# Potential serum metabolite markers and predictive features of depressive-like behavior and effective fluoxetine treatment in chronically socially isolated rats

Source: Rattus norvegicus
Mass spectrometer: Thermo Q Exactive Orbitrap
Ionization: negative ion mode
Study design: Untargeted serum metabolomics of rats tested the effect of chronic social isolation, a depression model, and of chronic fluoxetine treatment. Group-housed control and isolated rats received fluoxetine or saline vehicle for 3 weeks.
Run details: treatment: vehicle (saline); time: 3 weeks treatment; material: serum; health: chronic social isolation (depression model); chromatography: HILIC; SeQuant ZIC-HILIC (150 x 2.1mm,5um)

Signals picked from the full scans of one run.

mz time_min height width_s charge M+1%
288.1087 6.24 5.9e4 13 - -
294.0651 6.24 3.6e4 13 - -
294.6192 6.24 3.4e4 13 - -
139.0161 6.24 1.6e4 43 - -
192.0240 6.24 1.2e4 46 - -
250.0641 6.29 2.1e5 16 - -
153.0204 6.29 1.1e5 13 - -
146.9671 6.29 1.0e5 43 - -
109.0308 6.29 9.7e4 16 - -
71.0139 6.29 7.2e4 16 - -
252.0611 6.29 6.7e4 16 - -
221.0671 6.29 5.6e4 39 - -
247.0028 6.29 3.9e4 13 - -
259.9628 6.29 2.9e4 86 - -
189.9976 6.29 2.7e4 63 - -
379.1611 6.29 2.0e4 26 - -
764.5236 6.29 1.5e4 16 - -
367.0518 6.29 1.4e4 26 - -
270.0464 6.29 1.3e4 20 - -
98.9078 6.29 1.0e4 23 - -
75.0089 6.34 1.6e5 16 - -
383.0078 6.34 1.6e5 13 - -
278.0703 6.34 1.4e5 13 - -
389.1239 6.34 8.1e4 13 - -
242.0521 6.34 6.7e4 26 - -
738.5086 6.34 5.1e4 16 1 50
292.6039 6.34 4.3e4 13 - -
586.2149 6.34 3.2e4 13 1 37
364.0522 6.34 3.2e4 30 - -
348.1122 6.34 2.8e4 33 - -
766.5393 6.34 2.2e4 26 - -
276.1088 6.34 2.1e4 16 - -
173.0827 6.34 1.7e4 82 - -
278.9992 6.34 1.3e4 20 - -
696.4698 6.34 1.3e4 20 - -
698.4823 6.34 1.1e4 13 - -
887.5577 6.34 1.0e4 20 - -
122.8996 6.34 8.4e3 20 - -
346.1077 6.40 1.2e5 13 - -
89.0477 6.40 6.8e4 23 - -
482.1339 6.40 4.5e4 13 - -
218.0674 6.40 3.9e4 39 - -
409.1033 6.40 3.1e4 13 - -
229.0831 6.40 2.6e4 16 - -
293.6297 6.40 2.6e4 23 - -
191.0569 6.40 2.4e4 63 - -
160.0262 6.40 2.0e4 23 - -
286.6220 6.40 1.9e4 23 - -
697.4809 6.40 1.0e4 30 - -
313.0930 6.46 4.5e5 16 1 15
363.1120 6.46 8.8e4 16 - -
671.4656 6.46 5.1e4 30 1 33
108.0229 6.46 4.2e4 13 - -
312.0581 6.46 1.8e4 13 - -
212.0418 6.51 2.8e5 10 - -
185.0230 6.51 2.2e5 13 - -
379.0128 6.51 1.2e5 20 - -
74.0249 6.51 9.1e4 13 - -
247.0632 6.51 7.6e4 10 - -
89.0031 6.51 6.2e4 26 - -
283.0757 6.51 5.9e4 13 - -
297.0547 6.51 2.8e4 16 - -
560.2358 6.51 2.4e4 13 - -
297.0629 6.51 1.7e4 20 - -
699.4958 6.51 1.4e4 30 - -
480.1147 6.56 2.9e5 13 - -
453.0958 6.56 2.6e5 10 - -
455.0922 6.56 8.3e4 13 - -
247.0282 6.56 6.0e4 20 - -
117.0320 6.56 5.0e4 13 - -
173.0465 6.56 2.0e4 102 - -
165.9069 6.56 2.0e4 33 - -
714.5084 6.56 2.0e4 16 - -
178.9782 6.56 1.4e4 109 - -
149.0254 6.56 1.1e4 40 - -
85.0047 6.56 8.2e3 59 - -
279.6141 6.62 5.1e5 16 2 18
163.0622 6.62 4.7e5 16 1 8
512.2683 6.62 4.3e5 13 1 27
133.0155 6.62 4.1e5 30 - -
433.1138 6.62 3.8e5 13 1 27
86.0001 6.62 3.7e5 63 - -
581.1875 6.62 3.5e5 10 - -
126.9372 6.62 3.4e5 26 - -
103.0411 6.62 3.2e5 60 - -
213.9765 6.62 3.2e5 13 2 17
164.0588 6.62 2.9e5 13 - -
116.9299 6.62 2.8e5 20 - -
116.9085 6.62 2.4e5 56 - -
269.0877 6.62 2.4e5 16 - -
118.9054 6.62 2.2e5 139 - -
191.0205 6.62 2.1e5 56 - -
228.0103 6.62 2.1e5 13 - -
246.0078 6.62 2.0e5 10 - -
356.0986 6.62 2.0e5 13 - -
231.9319 6.62 1.6e5 86 - -
113.0258 6.62 1.3e5 72 - -
203.0680 6.62 1.3e5 16 - -
251.0773 6.62 1.3e5 16 - -
207.0515 6.62 1.2e5 33 - -
278.6064 6.62 1.2e5 16 2 50
280.6223 6.62 1.1e5 13 2 43
230.9971 6.62 1.1e5 13 - -
162.8950 6.62 1.0e5 20 - -
281.0602 6.62 9.5e4 20 - -
265.1478 6.62 9.4e4 16 - -
160.8979 6.62 8.5e4 23 - -
337.0389 6.62 7.9e4 13 - -
157.0155 6.62 7.9e4 23 - -
264.0547 6.62 7.3e4 16 - -
173.0576 6.62 7.1e4 16 - -
220.9877 6.62 6.6e4 13 - -
157.8731 6.62 6.5e4 26 - -
217.0298 6.62 6.3e4 20 - -
170.8342 6.62 6.3e4 16 - -
324.9654 6.62 6.3e4 10 - -
391.0882 6.62 6.2e4 16 - -
168.8372 6.62 6.0e4 13 - -
326.9624 6.62 5.6e4 13 - -
110.9771 6.62 5.5e4 20 - -
325.1843 6.62 5.1e4 16 - -
283.1033 6.62 5.1e4 13 - -
287.9259 6.62 5.1e4 13 - -
311.1687 6.62 4.8e4 16 - -
180.8797 6.62 4.7e4 26 - -
124.0176 6.62 4.6e4 20 - -
285.6141 6.62 4.3e4 20 - -
380.1745 6.62 4.3e4 16 - -
277.0538 6.62 4.2e4 13 - -
96.9611 6.62 3.9e4 23 - -
201.0232 6.62 3.6e4 10 - -
205.0358 6.62 3.6e4 20 - -
202.0727 6.62 3.1e4 20 - -
61.9899 6.62 3.1e4 16 - -
138.0319 6.62 3.1e4 20 - -
135.0312 6.62 2.7e4 119 - -
280.6120 6.62 2.6e4 13 - -
164.8919 6.62 2.6e4 33 - -
204.0882 6.62 2.3e4 86 - -
79.9566 6.62 2.3e4 16 - -
172.8310 6.62 2.2e4 20 - -
216.0517 6.62 2.1e4 16 - -
105.0241 6.62 1.9e4 26 - -
297.1528 6.62 1.8e4 26 - -
94.9816 6.62 1.7e4 30 - -
143.0360 6.62 1.6e4 26 - -
98.0257 6.62 1.6e4 156 - -
170.9979 6.62 1.5e4 20 - -
145.0154 6.62 1.5e4 23 - -
125.0256 6.62 1.5e4 26 - -
221.9032 6.62 1.4e4 43 - -
204.9448 6.62 1.2e4 26 - -
128.9609 6.62 1.1e4 23 - -
222.0809 6.67 4.5e5 13 - -
164.0397 6.67 2.6e5 13 - -
376.6430 6.67 1.8e5 13 - -
215.0334 6.67 1.8e5 23 - -
66.0097 6.67 1.3e5 20 - -
261.0786 6.67 9.7e4 16 - -
300.0393 6.67 9.4e4 13 - -
106.0238 6.67 8.8e4 106 - -
71.0139 6.67 8.4e4 26 - -
263.0229 6.67 8.3e4 23 - -
277.0734 6.67 8.1e4 20 - -
243.0180 6.67 7.3e4 20 - -
89.0473 6.67 6.8e4 26 - -
199.0286 6.67 6.3e4 13 - -
414.0321 6.67 6.1e4 13 - -
63.9925 6.67 5.6e4 16 - -
345.0396 6.67 5.3e4 13 - -
177.0413 6.67 5.2e4 73 - -
93.0101 6.67 5.2e4 20 - -
130.0885 6.67 4.9e4 16 - -
157.0124 6.67 4.3e4 20 - -
163.9092 6.67 4.1e4 23 - -
126.9063 6.67 4.0e4 16 - -
102.9579 6.67 3.8e4 20 - -
129.9769 6.67 3.6e4 16 - -
103.0047 6.67 3.6e4 93 - -
117.9300 6.67 3.4e4 16 - -
309.1739 6.67 3.4e4 16 - -
291.1085 6.67 3.4e4 20 - -
754.2944 6.67 3.4e4 13 - -
115.0049 6.67 3.3e4 23 - -
88.0046 6.67 3.2e4 66 - -
361.1506 6.67 3.2e4 16 - -
310.0964 6.67 2.8e4 16 - -
289.9230 6.67 2.7e4 13 - -
144.9605 6.67 2.6e4 20 - -
336.1115 6.67 2.1e4 23 - -
200.0571 6.67 2.1e4 23 - -
133.9930 6.67 1.9e4 20 - -
138.8613 6.67 1.8e4 60 - -
158.8477 6.67 1.8e4 13 - -
347.0788 6.67 1.7e4 13 - -
137.9878 6.67 1.6e4 56 - -
157.0264 6.67 1.6e4 33 - -
362.8749 6.67 8.1e3 26 - -
160.8430 6.73 2.6e5 20 - -
162.8401 6.73 2.3e5 20 - -
